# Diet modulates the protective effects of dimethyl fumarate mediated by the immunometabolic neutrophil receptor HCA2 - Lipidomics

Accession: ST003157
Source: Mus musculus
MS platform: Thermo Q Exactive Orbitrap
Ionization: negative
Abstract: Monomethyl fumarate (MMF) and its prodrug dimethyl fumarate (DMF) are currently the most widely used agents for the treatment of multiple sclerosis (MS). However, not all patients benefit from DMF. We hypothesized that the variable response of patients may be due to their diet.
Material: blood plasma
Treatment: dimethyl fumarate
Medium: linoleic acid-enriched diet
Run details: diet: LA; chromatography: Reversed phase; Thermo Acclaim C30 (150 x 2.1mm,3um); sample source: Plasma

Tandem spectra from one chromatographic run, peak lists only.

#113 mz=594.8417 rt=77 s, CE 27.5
445.778 : 999; 565.649 : 984; 425.910 : 919; 549.701 : 892; 522.275 : 888

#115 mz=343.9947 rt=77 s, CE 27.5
300.005 : 999; 232.030 : 896; 343.995 : 773; 256.015 : 710; 154.052 : 469; 91.976 : 461; 227.986 : 378; 164.073 : 353; 156.014 : 294; 187.237 : 273; 234.199 : 269

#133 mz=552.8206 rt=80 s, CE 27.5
484.907 : 999

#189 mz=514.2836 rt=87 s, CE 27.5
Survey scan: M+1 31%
514.284 : 999; 91.973 : 75; 91.979 : 21; 227.860 : 13

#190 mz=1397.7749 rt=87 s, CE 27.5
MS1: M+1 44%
1266.340 : 999; 871.223 : 971; 569.457 : 951; 1239.852 : 930; 706.219 : 887; 1197.907 : 871; 145.059 : 863; 536.390 : 863; 341.745 : 798; 178.845 : 759

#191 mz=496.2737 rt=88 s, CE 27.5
496.274 : 999; 91.976 : 137; 344.198 : 54; 98.103 : 52; 323.658 : 51; 64.983 : 45; 147.102 : 44

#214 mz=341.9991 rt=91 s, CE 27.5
298.010 : 999; 342.001 : 659; 254.020 : 514; 225.988 : 181; 156.968 : 180; 101.926 : 161; 124.008 : 141; 91.976 : 136

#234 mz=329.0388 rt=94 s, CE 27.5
301.036 : 999; 311.020 : 793; 214.004 : 327; 283.025 : 311; 231.012 : 128; 155.016 : 124; 309.041 : 103; 267.030 : 99; 285.041 : 97; 96.994 : 90; 175.022 : 88; 199.135 : 85; 201.114 : 81; 257.046 : 76

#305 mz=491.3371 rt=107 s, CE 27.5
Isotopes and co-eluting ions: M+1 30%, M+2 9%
491.338 : 999; 447.349 : 175; 91.976 : 69; 401.897 : 55; 81.924 : 48; 97.910 : 45; 55.952 : 42; 61.979 : 41

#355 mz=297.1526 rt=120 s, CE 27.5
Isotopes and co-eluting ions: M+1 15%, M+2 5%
297.153 : 999; 183.013 : 23; 91.975 : 12; 68.006 : 6

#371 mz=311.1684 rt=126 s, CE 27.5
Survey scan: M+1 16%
311.169 : 999; 91.974 : 30; 52.976 : 16; 169.142 : 15

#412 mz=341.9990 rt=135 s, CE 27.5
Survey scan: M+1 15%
298.009 : 999; 341.998 : 413; 254.021 : 317; 91.974 : 267; 91.978 : 259; 307.911 : 255; 225.988 : 232; 84.119 : 203; 338.667 : 195; 74.942 : 168

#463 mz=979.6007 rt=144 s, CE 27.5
452.282 : 999; 91.973 : 850; 735.463 : 452; 294.867 : 442; 227.203 : 407; 262.724 : 400; 97.861 : 375

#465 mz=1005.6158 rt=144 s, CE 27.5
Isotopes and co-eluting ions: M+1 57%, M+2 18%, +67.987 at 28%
253.218 : 999; 452.280 : 957; 478.296 : 857; 227.202 : 781; 91.978 : 400; 91.973 : 273; 800.232 : 240; 563.867 : 217; 447.160 : 216; 470.085 : 212; 142.050 : 168; 71.056 : 151

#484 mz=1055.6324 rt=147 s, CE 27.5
303.234 : 999; 91.972 : 735; 91.978 : 651; 502.291 : 537; 812.648 : 507; 256.043 : 487; 362.704 : 463; 658.750 : 436; 78.897 : 370; 202.896 : 366

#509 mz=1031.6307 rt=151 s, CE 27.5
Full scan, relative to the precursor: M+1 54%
478.293 : 999; 253.218 : 819; 91.975 : 635; 413.830 : 140; 745.003 : 123; 279.233 : 118; 594.658 : 117; 651.163 : 105; 156.867 : 104; 557.795 : 104; 695.046 : 103; 77.035 : 97; 372.121 : 97

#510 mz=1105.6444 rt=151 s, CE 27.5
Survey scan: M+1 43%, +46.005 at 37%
253.218 : 999; 327.234 : 685; 478.294 : 652; 552.309 : 589; 283.244 : 244; 91.973 : 207; 676.885 : 202; 528.547 : 202; 810.118 : 198; 91.978 : 188

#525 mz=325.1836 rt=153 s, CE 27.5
325.184 : 999; 183.013 : 20; 91.977 : 15; 72.956 : 5; 81.053 : 5

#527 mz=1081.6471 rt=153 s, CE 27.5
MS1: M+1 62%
303.233 : 999; 253.218 : 920; 528.310 : 881; 478.294 : 865; 224.069 : 132; 461.295 : 80; 641.543 : 80; 91.976 : 70; 746.021 : 68; 939.195 : 64; 106.100 : 61; 340.399 : 59

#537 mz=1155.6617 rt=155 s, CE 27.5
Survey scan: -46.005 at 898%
303.232 : 999; 552.312 : 659; 528.310 : 507; 91.978 : 460; 91.972 : 308; 327.233 : 258; 443.943 : 258; 387.399 : 233; 432.964 : 217; 244.981 : 215; 391.331 : 212; 423.103 : 205; 518.122 : 204

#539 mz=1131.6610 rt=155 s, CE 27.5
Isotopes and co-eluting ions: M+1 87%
303.233 : 999; 528.310 : 815; 224.070 : 138; 279.233 : 131; 504.312 : 108; 327.233 : 95; 552.309 : 87; 259.243 : 57; 283.242 : 38; 242.080 : 38; 91.976 : 29

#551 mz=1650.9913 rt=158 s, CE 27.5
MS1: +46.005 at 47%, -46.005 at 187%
528.309 : 999; 504.311 : 679; 303.232 : 636; 279.233 : 504; 224.070 : 173; 1299.606 : 129; 1100.240 : 112; 305.491 : 111; 173.799 : 88; 142.981 : 83; 243.306 : 82; 265.714 : 80; 253.611 : 78; 201.338 : 77

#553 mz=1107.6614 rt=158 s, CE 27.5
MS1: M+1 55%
279.233 : 999; 303.233 : 942; 528.310 : 788; 504.310 : 772; 224.070 : 185; 259.243 : 68; 242.080 : 56; 91.978 : 37; 152.997 : 24; 168.044 : 21

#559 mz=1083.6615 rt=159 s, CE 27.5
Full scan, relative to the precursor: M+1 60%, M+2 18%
279.233 : 999; 504.310 : 962; 224.070 : 81; 242.081 : 27

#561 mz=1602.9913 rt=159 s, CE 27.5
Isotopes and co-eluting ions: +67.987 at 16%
504.310 : 999; 279.233 : 764; 224.070 : 46; 242.081 : 22

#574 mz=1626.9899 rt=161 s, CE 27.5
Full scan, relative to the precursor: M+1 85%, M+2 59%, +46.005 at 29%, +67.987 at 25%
504.311 : 999; 279.233 : 710; 528.310 : 565; 303.234 : 326; 1498.099 : 76; 1021.308 : 72; 1310.827 : 67; 640.851 : 65; 579.708 : 60; 224.070 : 57; 294.977 : 55; 277.417 : 53; 218.714 : 52; 365.863 : 52

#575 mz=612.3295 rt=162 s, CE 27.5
327.234 : 999; 91.977 : 570; 552.312 : 464; 283.244 : 371; 224.070 : 338; 303.232 : 299; 587.607 : 169; 394.434 : 157; 242.081 : 152; 468.931 : 148; 600.476 : 140; 175.851 : 135; 300.359 : 128; 229.194 : 125

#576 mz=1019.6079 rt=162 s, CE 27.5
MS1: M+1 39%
303.233 : 999; 500.279 : 358; 196.039 : 154; 279.233 : 150; 259.243 : 83; 214.049 : 58; 91.978 : 54; 91.972 : 49; 476.284 : 42; 779.158 : 30; 278.733 : 23

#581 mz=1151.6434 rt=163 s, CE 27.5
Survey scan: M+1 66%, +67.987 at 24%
112.987 : 999; 504.308 : 215; 279.233 : 117; 89.025 : 62; 91.974 : 49; 565.214 : 45; 315.669 : 44; 379.917 : 38

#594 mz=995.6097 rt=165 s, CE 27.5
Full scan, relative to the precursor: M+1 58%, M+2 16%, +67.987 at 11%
279.233 : 999; 476.278 : 361; 196.039 : 87; 91.977 : 48

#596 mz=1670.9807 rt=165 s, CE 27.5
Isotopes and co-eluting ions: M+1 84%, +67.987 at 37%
1496.839 : 999; 739.303 : 858; 152.824 : 507

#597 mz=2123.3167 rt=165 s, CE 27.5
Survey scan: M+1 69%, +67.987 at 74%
504.311 : 999; 279.234 : 525; 1444.032 : 140; 1366.550 : 138; 1565.640 : 131; 1092.301 : 127; 1396.806 : 110; 455.795 : 84; 248.809 : 81; 377.427 : 81; 293.708 : 80; 315.486 : 76; 165.652 : 73; 206.701 : 63

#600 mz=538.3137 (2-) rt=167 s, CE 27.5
253.218 : 999; 478.294 : 636; 91.975 : 137; 224.070 : 72; 242.079 : 68; 656.362 : 50; 1041.819 : 49; 161.631 : 45; 107.336 : 44; 156.131 : 41; 120.089 : 40; 82.646 : 38

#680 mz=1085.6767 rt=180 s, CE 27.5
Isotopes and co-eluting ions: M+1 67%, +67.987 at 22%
255.233 : 999; 305.249 : 810; 530.325 : 673; 480.309 : 521; 91.976 : 154; 224.070 : 89; 281.249 : 60; 506.331 : 39; 242.081 : 36; 451.553 : 26

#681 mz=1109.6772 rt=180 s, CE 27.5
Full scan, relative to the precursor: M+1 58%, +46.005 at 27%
255.233 : 999; 554.324 : 666; 329.248 : 601; 480.309 : 596; 91.975 : 232; 504.313 : 163; 224.070 : 148; 435.907 : 141; 1107.743 : 138; 725.243 : 127; 716.309 : 125; 85.006 : 110; 377.227 : 109; 222.028 : 107

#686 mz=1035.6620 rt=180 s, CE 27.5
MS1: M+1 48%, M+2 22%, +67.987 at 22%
255.233 : 999; 480.310 : 609; 224.071 : 40; 91.977 : 26; 242.080 : 20

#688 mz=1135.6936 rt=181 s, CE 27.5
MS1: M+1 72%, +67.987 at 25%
305.249 : 999; 530.326 : 699; 281.248 : 699; 554.325 : 277; 91.972 : 261; 91.978 : 258; 329.248 : 222; 506.323 : 164; 651.322 : 162; 1045.948 : 155; 400.387 : 132; 430.758 : 127

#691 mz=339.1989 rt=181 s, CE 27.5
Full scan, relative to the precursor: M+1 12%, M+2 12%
339.200 : 999; 91.977 : 44; 183.013 : 26; 212.266 : 10; 53.081 : 8

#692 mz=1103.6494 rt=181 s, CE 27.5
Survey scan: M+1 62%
112.987 : 999; 480.311 : 197; 91.977 : 102; 671.119 : 89; 255.232 : 66; 463.829 : 66; 575.880 : 65; 474.575 : 59

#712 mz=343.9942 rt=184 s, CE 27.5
300.005 : 999; 256.015 : 511; 343.996 : 498; 91.973 : 486; 103.922 : 188; 91.979 : 150; 227.984 : 132; 158.964 : 123; 208.230 : 116; 212.027 : 103; 226.160 : 98; 111.990 : 91

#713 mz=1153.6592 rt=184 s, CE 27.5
112.987 : 999; 91.976 : 602; 1023.906 : 547; 580.560 : 493; 593.683 : 479; 720.769 : 471; 134.018 : 457; 135.085 : 447; 173.882 : 382

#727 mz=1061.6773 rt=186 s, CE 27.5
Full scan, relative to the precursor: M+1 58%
281.249 : 999; 480.310 : 615; 255.233 : 525; 506.325 : 410; 91.977 : 52; 224.070 : 51; 242.081 : 32

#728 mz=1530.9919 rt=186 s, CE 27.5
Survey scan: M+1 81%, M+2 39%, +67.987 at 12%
480.310 : 999; 255.233 : 721; 224.070 : 61

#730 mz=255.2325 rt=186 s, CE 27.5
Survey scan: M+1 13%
255.233 : 999; 91.977 : 18

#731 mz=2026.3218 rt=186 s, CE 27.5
480.310 : 999; 255.233 : 543; 481.314 : 130; 256.238 : 44; 224.071 : 38

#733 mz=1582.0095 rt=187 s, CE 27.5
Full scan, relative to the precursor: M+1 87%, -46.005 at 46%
480.310 : 999; 255.234 : 678; 530.323 : 424; 305.248 : 398; 481.312 : 284; 531.331 : 233; 256.237 : 148; 306.251 : 116; 1123.868 : 78; 224.070 : 66; 754.202 : 59; 263.436 : 48; 281.113 : 46; 159.598 : 39

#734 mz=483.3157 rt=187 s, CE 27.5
256.237 : 999; 257.240 : 657; 258.242 : 599; 255.233 : 408; 483.322 : 187; 224.071 : 70; 226.076 : 66; 225.074 : 56; 227.079 : 53; 78.960 : 26; 91.978 : 25; 152.998 : 24; 244.086 : 22

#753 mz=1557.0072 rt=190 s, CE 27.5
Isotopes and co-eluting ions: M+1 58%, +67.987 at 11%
480.310 : 999; 255.233 : 618; 506.326 : 491; 281.249 : 440; 224.070 : 62; 480.381 : 36; 1397.353 : 21; 242.081 : 21

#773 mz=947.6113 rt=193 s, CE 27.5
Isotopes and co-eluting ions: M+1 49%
255.234 : 999; 452.278 : 509; 196.039 : 113; 91.974 : 74; 214.049 : 34; 255.261 : 33; 209.213 : 30; 397.430 : 26; 300.374 : 24; 266.774 : 23; 86.072 : 21

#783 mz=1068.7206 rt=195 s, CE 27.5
513.370 : 999; 288.292 : 977; 480.311 : 912; 255.234 : 906; 91.976 : 262; 972.484 : 112

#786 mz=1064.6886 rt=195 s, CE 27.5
255.234 : 999; 91.976 : 914; 281.249 : 873; 507.327 : 828; 282.252 : 806; 481.311 : 749; 256.237 : 683; 482.315 : 659; 480.309 : 431; 508.334 : 422; 509.333 : 413; 542.276 : 351; 633.543 : 348; 142.060 : 343

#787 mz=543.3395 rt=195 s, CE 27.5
288.293 : 999; 256.236 : 114; 258.242 : 90; 483.319 : 81; 257.240 : 75; 255.234 : 65; 543.346 : 46; 91.973 : 45; 152.998 : 32; 91.978 : 28; 282.788 : 22

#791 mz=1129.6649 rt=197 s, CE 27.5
91.976 : 999; 112.987 : 629; 321.681 : 128; 161.798 : 122; 447.514 : 116; 462.324 : 115; 228.049 : 105; 87.009 : 99; 110.100 : 99

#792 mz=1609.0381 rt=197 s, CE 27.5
506.325 : 999; 281.249 : 725; 224.070 : 51

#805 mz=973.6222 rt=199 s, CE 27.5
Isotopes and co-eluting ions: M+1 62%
255.233 : 999; 452.279 : 422; 281.250 : 116; 196.038 : 107; 91.974 : 74; 515.773 : 28; 252.173 : 26; 378.391 : 26; 82.043 : 24; 67.981 : 22

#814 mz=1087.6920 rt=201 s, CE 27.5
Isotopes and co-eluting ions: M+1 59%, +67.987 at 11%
281.249 : 999; 506.325 : 997; 224.070 : 96; 242.080 : 21

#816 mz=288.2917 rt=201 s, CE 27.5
288.293 : 999; 91.974 : 56; 79.686 : 35; 56.656 : 33

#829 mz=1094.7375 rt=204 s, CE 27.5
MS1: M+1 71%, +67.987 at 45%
288.294 : 999; 506.323 : 986; 281.249 : 921; 513.370 : 854; 91.977 : 458; 224.068 : 307; 91.972 : 285; 1038.581 : 256; 459.176 : 252; 130.047 : 237; 165.892 : 218; 398.826 : 217

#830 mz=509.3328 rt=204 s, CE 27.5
282.252 : 999; 283.255 : 982; 284.258 : 705; 281.249 : 468; 91.976 : 254; 509.335 : 136; 144.880 : 118; 375.356 : 114; 367.069 : 113; 226.074 : 112; 260.957 : 110; 51.042 : 108

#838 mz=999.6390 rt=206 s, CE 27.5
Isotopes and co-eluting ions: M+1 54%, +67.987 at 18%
281.248 : 999; 478.293 : 444; 91.973 : 151; 91.979 : 79; 196.039 : 78; 498.505 : 44; 164.176 : 43; 190.163 : 43; 302.229 : 39; 228.213 : 38; 403.790 : 36; 130.174 : 35

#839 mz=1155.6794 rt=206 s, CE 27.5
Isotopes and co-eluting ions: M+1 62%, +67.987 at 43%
112.987 : 999; 281.249 : 253; 506.324 : 216; 112.980 : 133; 91.978 : 128; 969.893 : 121; 257.241 : 101; 207.840 : 100; 894.063 : 100; 430.977 : 99; 91.973 : 95; 202.149 : 94; 647.837 : 90

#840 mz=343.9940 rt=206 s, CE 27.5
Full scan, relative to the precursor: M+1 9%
300.005 : 999; 343.996 : 588; 256.016 : 432; 103.922 : 185; 104.930 : 155; 245.997 : 102; 158.964 : 99; 227.985 : 94; 91.974 : 86; 271.976 : 74; 91.979 : 73; 183.083 : 69

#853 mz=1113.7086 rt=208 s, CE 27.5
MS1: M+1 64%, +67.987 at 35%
91.976 : 999; 532.341 : 891; 281.247 : 851; 307.264 : 752; 506.325 : 746; 224.070 : 210; 704.831 : 196; 364.355 : 187; 650.928 : 174; 317.322 : 170; 88.918 : 150

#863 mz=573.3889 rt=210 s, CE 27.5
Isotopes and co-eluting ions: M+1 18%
288.293 : 999; 513.370 : 312; 91.974 : 198; 224.069 : 75; 91.980 : 64; 426.249 : 38; 404.497 : 37; 172.016 : 33

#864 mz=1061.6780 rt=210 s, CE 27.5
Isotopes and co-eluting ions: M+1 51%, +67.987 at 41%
91.974 : 999; 506.323 : 261; 508.987 : 247; 187.046 : 228; 595.833 : 213; 704.176 : 203; 89.924 : 187; 224.072 : 178; 157.099 : 177

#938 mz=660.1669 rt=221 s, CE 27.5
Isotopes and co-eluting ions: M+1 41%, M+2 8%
602.164 : 999; 570.170 : 369; 511.160 : 288; 526.183 : 285; 91.978 : 103; 498.153 : 59; 66.910 : 57; 91.973 : 51; 330.685 : 49; 243.916 : 43; 83.910 : 38

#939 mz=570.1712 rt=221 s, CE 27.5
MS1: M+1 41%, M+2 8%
511.162 : 999; 526.184 : 537; 91.974 : 493; 89.025 : 340; 570.174 : 220; 369.025 : 188; 56.906 : 174; 162.084 : 158

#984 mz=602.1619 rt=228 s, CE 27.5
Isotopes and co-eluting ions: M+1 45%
91.975 : 999; 284.266 : 260; 277.809 : 243; 225.920 : 232

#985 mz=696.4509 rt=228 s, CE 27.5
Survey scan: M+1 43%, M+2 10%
696.453 : 999; 91.975 : 162; 679.030 : 75; 87.095 : 71; 246.249 : 68; 328.967 : 65; 313.360 : 62; 111.892 : 61; 266.253 : 59; 237.256 : 59; 318.377 : 58; 190.894 : 57; 176.851 : 56; 185.124 : 55

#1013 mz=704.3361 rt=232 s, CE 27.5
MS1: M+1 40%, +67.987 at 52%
112.987 : 999; 91.974 : 622; 587.633 : 401; 400.006 : 330; 403.321 : 318; 318.361 : 314; 87.036 : 311; 356.432 : 310; 212.107 : 299; 51.926 : 232

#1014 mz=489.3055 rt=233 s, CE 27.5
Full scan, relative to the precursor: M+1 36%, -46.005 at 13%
283.111 : 999; 295.264 : 194; 281.250 : 103; 482.119 : 60; 91.975 : 59; 139.175 : 46

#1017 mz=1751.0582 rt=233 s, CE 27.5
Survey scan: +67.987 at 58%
283.266 : 999; 377.193 : 939; 419.259 : 861; 416.803 : 821; 309.670 : 746; 214.831 : 639

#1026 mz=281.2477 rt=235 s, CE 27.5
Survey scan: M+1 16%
281.249 : 999; 91.976 : 12; 71.062 : 9; 95.002 : 8; 53.980 : 7; 107.090 : 7

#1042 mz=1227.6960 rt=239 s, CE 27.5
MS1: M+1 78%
112.987 : 999; 91.978 : 323; 91.972 : 162; 464.921 : 100; 250.124 : 95; 281.809 : 94; 404.060 : 89; 86.921 : 75

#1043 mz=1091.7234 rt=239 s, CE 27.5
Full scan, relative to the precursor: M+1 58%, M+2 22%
508.341 : 999; 283.264 : 985; 224.070 : 76; 91.976 : 26; 242.081 : 22

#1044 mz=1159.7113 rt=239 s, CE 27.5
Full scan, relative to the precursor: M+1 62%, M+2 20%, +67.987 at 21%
112.987 : 999; 508.342 : 149; 283.265 : 132; 91.974 : 53; 1076.815 : 26; 315.206 : 20

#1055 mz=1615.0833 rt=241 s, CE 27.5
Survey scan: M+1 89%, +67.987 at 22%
508.341 : 999; 283.264 : 676; 224.070 : 39

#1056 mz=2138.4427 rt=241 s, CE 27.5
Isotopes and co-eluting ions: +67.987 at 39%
508.341 : 999; 283.264 : 586; 509.346 : 134; 284.269 : 51; 224.070 : 45; 568.362 : 27

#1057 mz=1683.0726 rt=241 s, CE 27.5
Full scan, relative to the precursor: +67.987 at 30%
508.339 : 999; 283.264 : 572; 509.344 : 482; 1241.426 : 198; 1338.074 : 194; 946.353 : 183; 554.109 : 152; 588.873 : 149; 191.959 : 118; 135.307 : 109; 151.938 : 91

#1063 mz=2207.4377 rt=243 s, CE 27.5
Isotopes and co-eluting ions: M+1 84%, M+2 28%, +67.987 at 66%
508.341 : 999; 283.264 : 524; 509.347 : 113; 508.414 : 107; 1095.485 : 90; 807.691 : 88; 438.354 : 73; 416.867 : 60; 164.887 : 59; 277.147 : 58; 205.215 : 47; 156.333 : 41

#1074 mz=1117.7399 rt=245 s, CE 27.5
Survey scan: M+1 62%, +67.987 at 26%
534.358 : 999; 309.280 : 905; 508.342 : 808; 283.264 : 701; 91.977 : 263; 224.069 : 141; 892.038 : 84; 618.477 : 71; 168.045 : 67; 131.083 : 63; 473.538 : 62; 374.689 : 62; 172.055 : 60; 471.445 : 60

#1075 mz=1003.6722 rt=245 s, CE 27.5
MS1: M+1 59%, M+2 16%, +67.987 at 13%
283.265 : 999; 480.310 : 440; 196.039 : 87; 91.975 : 80

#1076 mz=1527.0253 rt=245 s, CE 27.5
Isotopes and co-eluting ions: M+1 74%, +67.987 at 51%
283.264 : 999; 480.311 : 859; 196.040 : 95; 801.117 : 72; 431.240 : 65; 125.128 : 63; 199.435 : 61; 116.708 : 56; 342.609 : 56; 343.386 : 56; 135.398 : 54

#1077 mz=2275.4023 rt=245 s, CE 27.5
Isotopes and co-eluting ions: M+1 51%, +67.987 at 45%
508.340 : 999; 283.264 : 781; 1774.160 : 496; 934.015 : 491; 1147.659 : 383; 862.783 : 375; 625.119 : 358; 859.769 : 347; 674.449 : 316; 264.413 : 264; 157.088 : 198

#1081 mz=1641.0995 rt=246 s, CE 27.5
508.341 : 999; 283.266 : 584; 534.357 : 482; 309.279 : 457; 1145.692 : 396; 1271.154 : 386; 322.632 : 282; 267.167 : 267; 264.088 : 263; 214.915 : 247; 116.019 : 223; 194.388 : 220; 126.992 : 193

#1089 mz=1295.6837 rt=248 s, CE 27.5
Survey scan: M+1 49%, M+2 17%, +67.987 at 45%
112.987 : 999; 91.975 : 186; 180.975 : 109; 1049.291 : 108; 673.968 : 99; 369.331 : 92

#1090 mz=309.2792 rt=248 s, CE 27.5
309.280 : 999; 91.974 : 211; 91.785 : 173; 105.712 : 167; 145.006 : 160; 60.691 : 158; 59.543 : 138; 51.885 : 129

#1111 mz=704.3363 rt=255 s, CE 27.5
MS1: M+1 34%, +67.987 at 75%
91.974 : 999; 543.258 : 947; 122.852 : 769; 112.986 : 743; 621.827 : 737; 379.928 : 723; 192.928 : 721

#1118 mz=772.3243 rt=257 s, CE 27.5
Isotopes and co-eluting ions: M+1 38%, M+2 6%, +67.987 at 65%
91.973 : 999; 91.979 : 608; 112.987 : 426; 190.071 : 388; 535.010 : 381

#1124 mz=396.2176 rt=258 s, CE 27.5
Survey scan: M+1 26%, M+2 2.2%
396.218 : 999; 91.975 : 25; 100.971 : 11; 123.909 : 9

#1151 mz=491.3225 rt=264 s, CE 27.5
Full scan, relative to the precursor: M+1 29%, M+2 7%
91.976 : 999; 478.950 : 450; 275.143 : 432; 396.692 : 405; 336.819 : 391; 147.056 : 378; 218.261 : 374; 225.775 : 366
